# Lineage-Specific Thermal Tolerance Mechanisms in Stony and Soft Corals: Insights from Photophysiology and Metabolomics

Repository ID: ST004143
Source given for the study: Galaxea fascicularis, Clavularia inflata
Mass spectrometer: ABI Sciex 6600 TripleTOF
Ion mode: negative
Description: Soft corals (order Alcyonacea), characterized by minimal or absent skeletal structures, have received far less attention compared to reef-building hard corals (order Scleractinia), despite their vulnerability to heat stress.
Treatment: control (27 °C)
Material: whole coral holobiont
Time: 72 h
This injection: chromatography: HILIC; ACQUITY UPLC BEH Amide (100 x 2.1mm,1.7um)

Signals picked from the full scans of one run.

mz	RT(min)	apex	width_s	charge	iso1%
930.609	1.85	8.0e5	10	-	-
85.008	1.85	8.0e5	7	-	-
740.522	1.85	7.4e5	7	-	-
613.287	1.86	7.8e6	7	1	35
870.586	1.86	2.7e6	13	-	-
545.253	1.86	2.0e6	7	-	-
308.062	1.86	1.9e6	12	-	-
149.097	1.86	1.6e6	7	-	-
548.381	1.86	7.3e5	4	-	-
173.058	1.86	6.7e5	5	-	-
902.600	1.87	3.2e6	13	1	64
505.375	1.87	1.9e6	6	-	-
253.093	1.88	5.0e6	8	-	-
509.276	1.88	4.7e6	8	1	33
552.282	1.88	3.1e6	7	-	-
273.186	1.88	2.8e6	9	-	-
569.298	1.88	1.8e6	7	-	-
279.233	1.88	1.1e6	9	-	-
95.050	1.88	9.5e5	7	-	-
339.915	1.88	8.4e5	4	-	-
423.289	1.89	2.7e6	7	-	-
845.611	1.89	1.9e6	7	1	61
355.078	1.89	1.1e6	7	-	-
86.001	1.89	9.8e5	11	-	-
337.899	1.90	1.3e7	16	1	10
170.997	1.90	1.2e7	13	-	-
236.990	1.90	5.1e6	49	-	-
914.658	1.90	3.0e6	7	1	47
378.094	1.90	2.6e6	7	-	-
511.292	1.90	1.8e6	5	-	-
127.999	1.90	1.5e6	32	-	-
706.475	1.90	1.4e6	7	-	-
276.205	1.90	1.3e6	7	-	-
80.965	1.90	1.1e6	5	-	-
136.052	1.90	9.5e5	24	-	-
413.158	1.90	9.1e5	30	-	-
83.001	1.90	8.6e5	13	-	-
144.057	1.90	8.1e5	19	-	-
289.913	1.91	8.8e6	17	1	11
810.646	1.91	4.7e6	5	1	41
